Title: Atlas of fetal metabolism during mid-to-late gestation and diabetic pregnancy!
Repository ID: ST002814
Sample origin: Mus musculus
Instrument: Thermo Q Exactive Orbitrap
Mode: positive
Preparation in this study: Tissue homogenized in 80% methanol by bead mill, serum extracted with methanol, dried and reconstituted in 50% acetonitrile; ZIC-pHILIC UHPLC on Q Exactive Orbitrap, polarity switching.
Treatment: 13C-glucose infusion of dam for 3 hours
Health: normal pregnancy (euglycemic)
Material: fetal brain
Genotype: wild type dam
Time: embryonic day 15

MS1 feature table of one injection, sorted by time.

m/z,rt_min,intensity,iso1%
223.1250,3.65,1.7e4,-
302.3049,3.65,1.7e4,-
274.2735,3.65,1.5e4,-
220.1538,3.71,1.4e5,10
182.0559,3.71,6.6e4,-
195.0965,3.71,6.6e4,-
214.0685,3.71,4.0e4,-
258.1697,3.71,3.7e4,-
135.0755,3.71,3.5e4,-
182.0479,3.71,3.1e4,-
355.1716,3.71,3.1e4,-
234.9819,3.71,2.8e4,-
434.0379,3.71,2.0e4,-
126.0662,3.71,2.0e4,-
156.0652,3.71,1.7e4,-
215.1389,3.76,9.3e4,-
220.0283,3.76,7.0e4,-
212.1036,3.76,6.6e4,-
136.0213,3.76,5.4e4,-
152.0566,3.76,3.5e4,-
137.0588,3.76,3.2e4,-
186.0759,3.76,2.5e4,-
124.0393,3.76,2.1e4,-
271.0921,3.76,2.1e4,-
206.0481,3.76,1.7e4,-
176.0703,3.76,1.7e4,-
162.1123,3.76,1.1e4,-
168.0323,3.81,1.9e5,-
171.0762,3.81,1.1e5,-
212.1273,3.81,1.0e5,-
220.2064,3.81,9.3e4,-
333.1762,3.81,9.2e4,-
114.0337,3.81,6.0e4,-
114.0795,3.81,5.3e4,-
383.2167,3.81,4.7e4,-
190.0143,3.81,4.7e4,-
200.0917,3.81,4.1e4,-
115.0868,3.81,3.6e4,-
253.0927,3.81,1.7e4,-
189.0868,3.81,1.4e4,-
104.0825,3.81,1.3e4,-
114.0495,3.81,1.3e4,-
246.0975,3.81,1.3e4,-
158.1387,3.81,1.2e4,-
120.0657,3.87,6.7e4,-
115.0634,3.87,4.9e4,-
146.1175,3.87,4.8e4,-
211.9961,3.87,4.1e4,-
218.1021,3.87,3.9e4,-
401.1015,3.87,3.4e4,-
227.1245,3.87,3.1e4,-
136.0482,3.87,2.9e4,-
126.0220,3.87,2.7e4,-
210.1337,3.87,2.2e4,-
365.2064,3.87,2.0e4,-
446.0692,3.87,1.5e4,-
347.1488,3.87,1.4e4,-
169.0858,3.87,1.4e4,-
235.1690,3.87,1.1e4,-
385.1961,3.92,2.0e5,18
229.1543,3.92,1.3e5,13
325.1534,3.92,7.9e4,-
276.1953,3.92,7.8e4,19
103.0544,3.92,6.7e4,-
114.0706,3.92,4.2e4,-
326.1453,3.92,4.1e4,-
185.0591,3.92,4.0e4,-
149.0806,3.92,3.3e4,-
221.1485,3.92,2.4e4,-
489.1695,3.92,2.2e4,-
437.1688,3.92,2.2e4,-
414.1260,3.92,2.1e4,-
423.0831,3.92,2.1e4,-
147.0844,3.92,2.1e4,-
415.1294,3.92,1.6e4,-
217.1797,3.92,1.4e4,-
132.0251,3.92,1.4e4,-
255.1443,3.92,1.3e4,-
97.9917,3.92,1.3e4,-
173.0921,3.92,1.3e4,-
200.2370,3.97,1.4e5,15
148.1331,3.97,1.0e5,-
212.1755,3.97,1.0e5,-
181.0526,3.97,7.4e4,-
210.0500,3.97,6.5e4,-
174.0758,3.97,5.0e4,-
114.0986,3.97,4.4e4,-
152.0375,3.97,4.4e4,-
333.1105,3.97,3.4e4,-
355.0926,3.97,3.4e4,-
357.1648,3.97,3.1e4,-
212.0531,3.97,3.1e4,-
189.1134,3.97,2.4e4,-
410.1739,3.97,2.3e4,-
297.1441,3.97,2.2e4,-
246.1445,3.97,2.2e4,-
278.1866,3.97,2.1e4,-
383.1803,3.97,2.1e4,-
624.2098,3.97,1.9e4,-
167.0691,3.97,1.5e4,-
